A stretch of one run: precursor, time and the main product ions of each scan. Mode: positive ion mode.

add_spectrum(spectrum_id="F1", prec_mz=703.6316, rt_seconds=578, mz_values=[184.0720,355.3027,384.3252,385.3257,401.3547,402.3510,575.4990,603.5308,604.5229,665.5991,666.6038,703.6342], intensity_values=[0.09,0.03,0.18,0.07,0.07,0.03,0.02,0.07,0.02,0.05,0.04,1.00])

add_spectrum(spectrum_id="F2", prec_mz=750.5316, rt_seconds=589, mz_values=[148.9979,180.1366,184.0724,239.2389,278.1173,296.1214,306.2754,313.2706,320.2683,337.2695,352.1547,353.1556,395.3200,467.3737,575.5041,576.5075,577.5076,590.3797,591.3910,591.4953,592.5052,609.5208,610.4980], intensity_values=[0.06,0.12,0.11,0.09,0.16,0.05,0.05,0.11,0.06,0.08,0.10,0.05,0.09,0.16,1.00,0.50,0.10,0.09,0.06,0.12,0.10,0.12,0.05])

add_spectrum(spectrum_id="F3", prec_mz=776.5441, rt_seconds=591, mz_values=[95.0855,109.1010,121.1027,124.9992,180.1365,181.1426,184.0719,185.0760,263.2331,265.2523,278.1136,296.1258,308.2947,334.1398,339.2868,352.1518,353.1571,393.3036,493.3867,494.3954,599.4979,601.5195,602.5232,603.5205,616.3937,617.3944,617.5112,618.5125,635.5294,636.5292,742.5249,756.5472], intensity_values=[0.02,0.02,0.03,0.02,0.05,0.02,1.00,0.04,0.02,0.04,0.05,0.03,0.04,0.02,0.06,0.10,0.02,0.03,0.06,0.02,0.04,0.59,0.25,0.04,0.08,0.03,0.05,0.04,0.07,0.04,0.02,0.03])

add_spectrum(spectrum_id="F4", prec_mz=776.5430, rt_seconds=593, mz_values=[95.0836,121.1005,125.0040,135.1173,180.1379,184.0724,185.0749,278.1165,308.2914,334.1380,339.2887,352.1502,353.1562,493.3902,507.4013,599.4988,600.5054,601.5195,602.5262,603.5281,616.3922,617.5081,618.4038,618.5157,635.5247,756.5491], intensity_values=[0.01,0.02,0.02,0.02,0.03,1.00,0.02,0.03,0.02,0.02,0.06,0.06,0.02,0.04,0.01,0.02,0.03,0.31,0.13,0.07,0.02,0.04,0.02,0.02,0.05,0.01])

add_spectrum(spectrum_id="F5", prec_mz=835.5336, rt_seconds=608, mz_values=[95.0862,121.1000,123.1168,124.9990,148.9951,184.0728,185.0778,239.2362,240.2391,263.2344,313.2720,575.5048,576.5077,577.5132,709.6080], intensity_values=[0.02,0.04,0.03,0.02,0.02,0.51,0.04,0.04,0.02,0.04,0.04,1.00,0.41,0.11,0.02])

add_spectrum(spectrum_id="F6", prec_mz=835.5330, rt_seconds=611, mz_values=[148.9954,184.0723,239.2348,263.2343,313.2737,337.2718,575.5048,576.5048,577.5067,709.6089], intensity_values=[0.06,0.55,0.05,0.04,0.05,0.04,1.00,0.40,0.10,0.03])

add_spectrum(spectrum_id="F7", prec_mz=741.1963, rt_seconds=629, mz_values=[73.0484,147.0641,149.0439,167.0540,221.0849,225.0422,226.0464,239.0942,240.0945,281.0537,285.0110,299.0609,300.0621,301.0587,306.2779,313.2681,326.9677,341.0182,342.0181,344.9783,346.9700,355.0673,356.0702,359.0272,360.0279,361.0255,415.0354,416.0356,417.0332,429.0857,503.1117,597.4891,599.4978,601.5229,602.5284,603.5298], intensity_values=[0.06,0.10,0.31,0.40,0.22,0.25,0.07,0.19,0.07,0.23,0.11,1.00,0.31,0.17,0.22,0.07,0.06,0.18,0.07,0.14,0.07,0.26,0.10,0.50,0.21,0.11,0.27,0.06,0.08,0.08,0.06,0.07,0.08,0.13,0.06,0.05])

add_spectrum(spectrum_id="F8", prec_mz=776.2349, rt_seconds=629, mz_values=[73.0483,149.0455,167.0538,184.0727,223.0655,224.0630,225.0447,226.0416,266.9989,281.0515,285.0105,286.0077,287.0081,297.0815,299.0614,300.0628,301.0568,341.0156,355.0698,356.0698,357.0686,358.0683,359.0286,360.0269,361.0234,371.1030,372.0992,373.0919,415.0360,429.0893,430.0916,431.0833,445.1177,503.1184,600.5052,601.5056], intensity_values=[0.07,0.12,0.06,0.39,0.20,0.06,0.11,0.04,0.05,0.13,0.20,0.07,0.04,0.09,0.42,0.11,0.10,0.11,1.00,0.37,0.11,0.09,0.33,0.10,0.06,0.28,0.07,0.07,0.09,0.26,0.09,0.07,0.06,0.05,0.04,0.06])

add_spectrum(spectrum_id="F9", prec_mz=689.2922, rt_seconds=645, mz_values=[293.1698,383.3127,433.3338,521.3807,522.3864,547.4686,548.4772], intensity_values=[0.08,0.13,0.05,1.00,0.34,0.18,0.08])

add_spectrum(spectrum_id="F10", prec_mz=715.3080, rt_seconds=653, mz_values=[243.1584,265.1380,273.1827,282.2758,306.2775,307.2804,313.2759,319.1884,409.3326,437.3605,459.3436,547.3976,548.3353,548.3993,549.4038,713.4948], intensity_values=[0.05,0.02,0.03,0.04,0.14,0.04,0.11,0.02,0.05,0.07,0.03,1.00,0.02,0.32,0.06,0.06])

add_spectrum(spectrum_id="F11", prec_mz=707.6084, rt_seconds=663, mz_values=[203.0490,535.3937,536.4009,537.3992,705.5840,707.6071], intensity_values=[0.02,0.02,0.05,0.01,0.02,1.00])

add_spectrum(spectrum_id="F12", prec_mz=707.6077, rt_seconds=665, mz_values=[203.0515,705.5933,707.6063], intensity_values=[0.03,0.11,1.00])

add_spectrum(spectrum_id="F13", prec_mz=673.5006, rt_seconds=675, mz_values=[184.0696,211.2035,273.1879,293.2194,319.2246,321.2344,355.2848,445.2905,549.4146,585.4498,586.4597,673.5022], intensity_values=[0.04,0.03,0.04,0.02,0.13,0.03,0.04,0.08,0.04,0.10,0.03,1.00])

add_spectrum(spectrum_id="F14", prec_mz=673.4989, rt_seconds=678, mz_values=[184.0737,319.2231,320.2293,321.2336,355.2792,383.3216,445.2932,549.4091,585.4499,586.4590,671.4808,673.5010], intensity_values=[0.07,0.16,0.04,0.03,0.04,0.03,0.07,0.05,0.09,0.05,0.05,1.00])

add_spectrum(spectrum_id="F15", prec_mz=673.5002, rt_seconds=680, mz_values=[184.0741,319.2233,355.2932,585.4459,586.4506,587.4629,671.4885,673.5038], intensity_values=[0.07,0.11,0.06,0.05,0.05,0.05,0.06,1.00])

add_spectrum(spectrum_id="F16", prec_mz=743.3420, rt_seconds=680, mz_values=[135.1168,271.1919,293.1712,297.2094,306.2782,313.2736,333.2015,335.2160,383.3032,409.3397,431.3125,465.3946,487.3695,493.4254,503.3289,575.4285,576.4335,577.4291,601.4417,613.4050,655.4572,656.4589,725.5345], intensity_values=[0.03,0.03,0.06,0.04,0.03,0.02,0.03,0.02,0.03,0.04,0.03,0.04,0.06,0.02,0.03,1.00,0.43,0.07,0.04,0.04,0.12,0.04,0.03])

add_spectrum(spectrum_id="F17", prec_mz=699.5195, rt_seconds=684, mz_values=[291.1884,293.2107,317.2069,535.4326,536.4352,697.4941,699.5175], intensity_values=[0.10,0.07,0.09,0.30,0.07,0.05,1.00])

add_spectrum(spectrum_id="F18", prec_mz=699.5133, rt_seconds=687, mz_values=[317.2034,409.3340,443.2722,444.2809,561.4518,563.4374,611.4617,697.4910,699.5148], intensity_values=[0.06,0.06,0.10,0.05,0.06,0.09,0.07,0.05,1.00])

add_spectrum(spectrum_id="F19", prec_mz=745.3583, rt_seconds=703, mz_values=[209.0786,299.2253,321.2049,327.2501,337.2687,383.3188,411.3441,433.3370,439.3714,461.3578,505.3488,577.3745,577.4441,578.4481,579.4541,615.4262,616.4256,657.4747,658.4676,727.5453,728.5634], intensity_values=[0.03,0.04,0.04,0.04,0.03,0.04,0.06,0.02,0.08,0.03,0.03,0.02,1.00,0.41,0.08,0.30,0.09,0.09,0.03,0.04,0.04])

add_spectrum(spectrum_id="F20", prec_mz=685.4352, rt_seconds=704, mz_values=[603.4468,685.4365], intensity_values=[0.01,1.00])

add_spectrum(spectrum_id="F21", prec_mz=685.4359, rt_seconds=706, mz_values=[685.4358], intensity_values=[1.00])

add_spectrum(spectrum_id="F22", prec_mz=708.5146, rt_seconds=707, mz_values=[439.2030,495.2642,496.2731,497.2629,551.3286,552.3331,553.3384,577.4439,607.3914,608.3963,609.4008,617.5147,663.4562,664.4570,665.4641,705.5599], intensity_values=[0.11,0.82,0.25,0.05,1.00,0.34,0.09,0.10,0.99,0.41,0.07,0.04,0.77,0.42,0.09,0.07])

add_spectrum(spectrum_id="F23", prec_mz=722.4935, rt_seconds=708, mz_values=[439.2065,495.2653,496.2703,551.3299,552.3312,553.3388,577.4465,607.3915,608.3945,609.3976,663.4529,664.4577,665.4565,685.4362,686.4408,687.4396], intensity_values=[0.03,0.22,0.06,0.26,0.08,0.01,0.01,0.20,0.12,0.02,0.15,0.08,0.02,1.00,0.27,0.01])

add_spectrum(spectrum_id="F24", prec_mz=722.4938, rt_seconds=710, mz_values=[495.2648,551.3331,607.3909,608.3897,663.4566,664.4626,685.4354,686.4432,719.5432], intensity_values=[0.16,0.11,0.13,0.05,0.11,0.06,1.00,0.23,0.05])

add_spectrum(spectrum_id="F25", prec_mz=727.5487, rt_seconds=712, mz_values=[319.2227,320.2266,321.2444,409.3351,445.2982,447.2972,577.4460,603.4705,639.4926,641.5156,685.4361,686.4373,687.4444,724.6110,725.4946,725.5351,727.5475], intensity_values=[0.14,0.03,0.04,0.05,0.06,0.03,0.03,0.03,0.05,0.03,1.00,0.44,0.09,0.04,0.03,0.05,0.74])

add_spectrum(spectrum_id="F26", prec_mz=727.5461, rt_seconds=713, mz_values=[291.1934,319.2217,320.2239,409.3262,445.2926,446.2915,589.4729,639.4943,685.4361,686.4423,687.4446,724.6123,725.6229,727.5494], intensity_values=[0.03,0.09,0.04,0.05,0.03,0.03,0.03,0.05,1.00,0.51,0.11,0.07,0.03,0.63])

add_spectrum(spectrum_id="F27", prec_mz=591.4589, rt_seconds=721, mz_values=[309.3218,310.3084,311.3140,313.2376,327.2556,327.3359,335.2201,341.2679,349.2317,397.3274,419.3164,453.3969,481.4319,588.5498,589.4848,589.5607,591.4600], intensity_values=[0.05,0.38,0.07,0.05,0.07,0.13,0.06,0.07,0.05,0.08,0.05,0.08,0.06,0.08,0.16,0.06,1.00])

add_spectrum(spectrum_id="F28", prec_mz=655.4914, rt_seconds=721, mz_values=[355.2777,377.2653,405.2965,427.2817,545.4563,589.4784,590.4868,591.4620,655.4919], intensity_values=[0.11,0.10,0.11,0.05,0.12,0.42,0.15,0.08,1.00])

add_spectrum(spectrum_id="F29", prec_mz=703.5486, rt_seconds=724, mz_values=[293.2046,321.2404,383.3170,384.3253,411.3419,447.3114,475.3291,587.4662,701.5304,703.5492], intensity_values=[0.08,0.10,0.03,0.03,0.03,0.04,0.03,0.09,0.20,1.00])

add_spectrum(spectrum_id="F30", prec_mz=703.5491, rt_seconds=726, mz_values=[293.2049,294.2021,321.2359,383.3164,411.3531,447.3056,587.4622,701.5288,703.5486], intensity_values=[0.07,0.02,0.06,0.02,0.03,0.06,0.06,0.10,1.00])

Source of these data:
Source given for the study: food metagenome
Acquired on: maXis
Preparation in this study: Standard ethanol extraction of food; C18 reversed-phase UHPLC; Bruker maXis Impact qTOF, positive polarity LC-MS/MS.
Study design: Untargeted LC-MS/MS metabolomics of a plate of diverse food items from the Global FoodOmics project. Samples are different foods extracted with ethanol, with solvent blanks and standard mixes run between them.
Material: cupcake, black frosting
Method: C18 UHPLC, positive mode, maXis Impact
Extract: ethanol
Study: GFOP - Food - plate25 complex mixed
Keywords: GFOP, Food, complex
Repository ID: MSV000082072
